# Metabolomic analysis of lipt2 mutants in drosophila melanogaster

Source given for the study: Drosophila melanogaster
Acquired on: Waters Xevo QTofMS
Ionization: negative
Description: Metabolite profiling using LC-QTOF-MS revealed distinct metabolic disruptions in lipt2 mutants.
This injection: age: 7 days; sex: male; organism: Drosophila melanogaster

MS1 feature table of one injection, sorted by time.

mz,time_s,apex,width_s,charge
128.029,363,3.0e0,4,-
116.932,364,2.2e1,13,-
200.098,364,1.8e1,9,-
142.021,364,1.4e1,15,-
120.931,364,1.1e1,7,-
74.941,364,7.9e0,5,-
201.032,364,4.1e0,4,-
188.974,364,4.1e0,5,-
190.019,365,3.1e1,20,-
128.958,365,2.7e1,29,-
110.901,365,2.0e1,8,-
116.973,365,2.2e1,11,-
195.818,365,1.4e1,5,-
197.814,365,1.3e1,5,-
89.025,366,1.3e1,12,-
170.830,366,7.1e0,6,-
191.017,367,5.1e0,4,-
145.050,367,1.4e1,5,-
92.932,367,1.0e1,17,-
254.966,367,9.1e0,13,-
200.861,367,5.1e0,8,-
160.937,368,3.5e1,16,-
87.012,368,1.5e1,11,-
116.976,369,1.7e1,11,-
202.099,369,1.3e1,7,-
118.930,369,1.9e1,19,-
116.928,370,3.4e1,25,-
181.070,370,2.1e1,10,-
191.026,370,3.0e0,6,-
157.995,372,2.6e1,10,-
73.031,372,8.1e0,10,-
352.946,372,6.1e0,11,-
172.831,372,5.1e0,7,-
74.940,372,5.1e0,6,-
132.948,372,3.5e1,19,-
316.881,372,4.1e0,4,-
96.966,372,3.0e0,8,-
219.047,373,9.1e0,10,-
120.927,373,8.1e0,4,-
135.893,373,7.4e0,6,-
314.888,373,4.1e0,6,-
254.966,374,9.1e0,13,-
155.866,374,7.1e0,7,-
80.972,374,2.0e0,6,-
153.868,374,1.4e1,5,-
144.975,374,8.7e0,12,-
114.051,374,6.1e0,7,-
144.925,374,5.1e0,4,-
136.894,375,1.9e1,13,-
74.944,375,9.1e0,3,-
204.089,375,5.1e0,6,-
124.051,375,2.0e0,7,-
157.993,376,2.5e1,5,-
101.936,376,1.4e1,6,-
158.944,376,1.2e1,9,-
200.095,376,1.8e1,3,-
155.873,376,6.8e0,4,-
101.020,376,4.1e0,8,-
162.840,376,2.0e0,9,-
230.864,376,2.0e0,8,-
132.945,377,2.6e1,10,-
202.989,377,1.3e1,6,-
158.941,377,1.0e1,12,-
238.989,377,8.6e0,4,-
102.958,378,1.0e1,2,-
234.983,378,9.1e0,7,-
87.046,378,6.1e0,8,-
433.959,378,4.3e0,6,-
114.058,379,5.1e0,11,-
113.047,379,6.1e0,6,-
103.043,379,3.0e0,6,-
218.008,380,6.1e0,6,-
105.023,380,2.0e0,5,-
576.034,381,3.6e1,5,-
738.041,381,2.1e1,4,-
578.018,381,2.0e1,6,-
172.827,381,4.1e0,5,-
760.064,381,3.2e1,7,-
746.072,381,1.9e1,6,-
160.061,381,2.0e0,6,-
760.083,382,2.8e1,6,-
110.901,382,1.2e1,6,-
142.020,382,1.1e1,6,-
744.115,382,9.1e0,6,-
155.878,382,4.1e0,4,-
99.048,383,1.0e1,7,-
577.028,383,6.1e0,6,-
156.099,383,5.1e0,6,-
136.894,383,2.3e1,11,-
61.022,383,3.0e0,3,-
99.005,384,5.1e0,6,-
190.020,385,3.2e1,15,-
72.946,385,3.1e1,41,-
92.929,386,8.1e0,4,-
108.905,386,2.2e1,9,-
112.985,386,1.7e1,11,-
118.932,386,1.4e1,5,-
94.927,386,8.4e0,3,-
101.024,386,6.1e0,6,-
60.021,386,6.0e0,8,-
